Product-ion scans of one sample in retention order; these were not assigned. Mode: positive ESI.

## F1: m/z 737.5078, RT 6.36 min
M/Z	rel_int
737.504	1000

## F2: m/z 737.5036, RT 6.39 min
M/Z	rel_int
737.404	35
737.503	1000

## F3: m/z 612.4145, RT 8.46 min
M/Z	rel_int
117.098	30
447.310	30
609.364	29
612.418	1000

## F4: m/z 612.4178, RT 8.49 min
M/Z	rel_int
175.138	58
612.416	1000

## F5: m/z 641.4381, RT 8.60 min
M/Z	rel_int
117.094	45
641.437	1000

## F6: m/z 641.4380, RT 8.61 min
M/Z	rel_int
117.096	37
184.894	28
233.173	32
389.243	30
431.273	23
641.438	1000

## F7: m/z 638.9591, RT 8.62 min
M/Z	rel_int
117.095	966
175.135	1000
233.182	630
505.333	404
636.932	438
637.195	380
637.426	471

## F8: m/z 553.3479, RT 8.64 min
M/Z	rel_int
87.048	73
223.068	190
225.047	58
285.013	73
299.062	99
355.072	142
356.076	66
550.635	179
551.630	132
553.348	1000

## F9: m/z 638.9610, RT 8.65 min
M/Z	rel_int
117.097	906
175.135	565
233.177	413
331.214	323
447.292	326
460.816	290
637.187	304
637.432	1000

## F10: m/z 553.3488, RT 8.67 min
M/Z	rel_int
87.049	123
223.068	201
285.011	119
299.067	112
355.074	217
357.071	77
530.353	148
550.628	391
551.633	163
553.348	1000

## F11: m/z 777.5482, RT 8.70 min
M/Z	rel_int
117.096	1000
157.109	293
175.138	399
431.280	304
447.300	308
460.306	314
489.324	421
496.331	319
518.849	286
525.354	275

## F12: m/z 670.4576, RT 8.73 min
M/Z	rel_int
87.047	15
117.096	56
175.138	32
233.176	32
390.262	21
447.294	22
487.325	16
563.364	18
667.428	14
670.458	1000

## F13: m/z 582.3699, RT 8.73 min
M/Z	rel_int
87.048	85
145.089	21
146.067	15
415.284	15
530.845	16
533.327	17
559.367	100
559.863	49
560.370	20
582.367	1000

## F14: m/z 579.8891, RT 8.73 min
M/Z	rel_int
87.049	1000
192.069	82
203.130	146
417.242	79
533.327	80
559.370	322
559.873	120
577.358	158
578.337	87

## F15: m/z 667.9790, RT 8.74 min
M/Z	rel_int
117.095	948
157.127	270
175.136	1000
233.175	593
255.162	277
389.257	383
447.289	307
665.414	298
666.411	255
666.463	302

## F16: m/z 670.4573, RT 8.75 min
M/Z	rel_int
87.051	22
117.097	46
157.105	17
175.136	40
389.249	28
438.284	20
563.374	18
621.418	17
667.415	18
670.458	1000

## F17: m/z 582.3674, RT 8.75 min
M/Z	rel_int
87.049	128
133.089	16
203.134	29
415.282	19
559.365	109
559.867	42
560.363	27
582.369	1000

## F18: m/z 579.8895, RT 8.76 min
M/Z	rel_int
87.048	1000
203.134	155
559.367	640
559.866	286
577.365	622
577.851	276
577.889	264
578.354	518

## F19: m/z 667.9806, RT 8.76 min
M/Z	rel_int
117.096	1000
157.127	272
175.137	562
186.128	343
233.180	438
389.248	201
664.434	253
665.428	490
666.210	204
666.408	351

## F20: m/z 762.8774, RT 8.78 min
M/Z	rel_int
117.095	983
380.246	901
409.269	816
447.296	985
467.311	867
467.817	741
496.328	884
505.334	821
563.377	784
737.499	1000

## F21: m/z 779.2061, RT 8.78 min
M/Z	rel_int
99.085	73
175.135	93
431.281	99
438.290	76
467.313	81
496.330	70
518.347	89
563.382	63
612.413	60
779.205	1000

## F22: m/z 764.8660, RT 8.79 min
M/Z	rel_int
117.095	151
380.250	151
409.268	140
438.292	157
447.294	151
467.310	176
496.334	193
525.350	149
679.458	155
764.862	1000

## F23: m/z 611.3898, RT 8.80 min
M/Z	rel_int
87.049	133
177.117	12
341.193	13
588.387	70
588.889	42
589.389	33
591.370	13
608.375	28
609.360	13
611.389	1000

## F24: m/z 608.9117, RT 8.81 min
M/Z	rel_int
87.050	1000
203.132	223
417.252	199
457.279	137
533.338	127
588.387	508
588.887	235
606.388	310
606.880	131
607.387	550

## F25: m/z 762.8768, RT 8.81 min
M/Z	rel_int
117.096	899
175.136	803
409.268	596
438.289	762
467.312	1000
505.335	575
525.352	678
563.378	584
679.461	688
737.501	602

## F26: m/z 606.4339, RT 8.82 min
M/Z	rel_int
87.049	1000
117.095	161
175.136	152
214.051	168
417.252	152
588.388	232
591.356	95
603.408	713
604.330	107
604.406	468

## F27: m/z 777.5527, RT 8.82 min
M/Z	rel_int
117.095	1000
157.126	499
175.136	605
186.127	573
233.179	583
431.280	681
447.290	589
467.310	551
489.331	505
554.370	551

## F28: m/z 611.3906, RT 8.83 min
M/Z	rel_int
87.049	97
285.013	38
355.071	65
357.073	20
417.249	18
588.387	78
588.895	36
589.392	32
608.378	29
611.389	1000

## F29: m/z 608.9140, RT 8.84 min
M/Z	rel_int
87.050	1000
203.130	264
223.069	228
299.067	225
355.074	517
588.386	661
588.883	306
605.393	281
606.396	375
607.388	693

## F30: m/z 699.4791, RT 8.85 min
M/Z	rel_int
117.096	91
175.136	46
186.128	20
233.177	46
695.967	57
696.222	92
696.470	96
696.719	35
696.970	33
699.478	1000

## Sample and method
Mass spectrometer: impact
Run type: blank
Method: LC-MS C18 positive ESI, maXis Impact
